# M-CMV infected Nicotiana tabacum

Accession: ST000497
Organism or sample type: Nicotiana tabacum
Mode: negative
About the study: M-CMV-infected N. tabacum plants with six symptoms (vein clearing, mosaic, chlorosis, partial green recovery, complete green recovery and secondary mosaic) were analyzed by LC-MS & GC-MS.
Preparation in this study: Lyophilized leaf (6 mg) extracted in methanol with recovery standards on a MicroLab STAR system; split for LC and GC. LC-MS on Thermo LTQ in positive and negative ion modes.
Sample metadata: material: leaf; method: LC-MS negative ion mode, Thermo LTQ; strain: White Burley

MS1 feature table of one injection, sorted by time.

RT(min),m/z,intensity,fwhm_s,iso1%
5.65,380.9,1.1e4,3,-
5.65,263.3,8.1e3,3,-
5.65,448.6,7.6e3,7,-
5.65,334.5,6.3e3,7,-
5.66,412.0,5.9e4,4,26
5.66,302.6,2.4e4,2,28
5.66,476.5,2.1e4,2,29
5.66,299.5,1.5e4,2,27
5.66,410.9,1.4e4,3,-
5.66,301.6,6.8e3,2,-
5.67,219.3,1.1e5,3,18
5.67,645.8,3.0e4,21,-
5.67,874.7,2.4e4,18,-
5.67,336.5,1.3e5,4,24
5.67,937.6,7.4e4,9,62
5.67,398.0,3.7e4,4,29
5.67,173.0,3.0e4,55,-
5.67,506.7,1.3e4,7,-
5.68,406.6,1.4e4,9,-
5.68,677.4,1.3e4,2,-
5.68,379.9,8.7e3,4,-
5.68,92.0,6.4e3,4,-
5.69,831.7,4.0e4,18,62
5.69,269.3,3.1e4,2,24
5.69,411.4,3.0e4,3,-
5.69,936.9,1.2e4,6,-
5.69,367.5,9.5e3,4,-
5.69,356.0,8.3e3,3,-
5.70,594.1,2.6e4,2,41
5.70,580.1,1.8e4,2,29
5.72,373.2,7.8e3,7,-
5.73,773.3,1.4e4,7,60
5.73,833.7,2.5e4,11,53
5.73,515.3,8.1e3,3,39
5.73,721.6,7.3e3,3,-
5.75,599.4,2.4e4,3,46
5.75,653.4,2.3e4,2,39
5.76,339.5,5.0e4,3,24
5.76,580.2,1.9e4,2,-
5.77,594.1,2.8e4,3,37
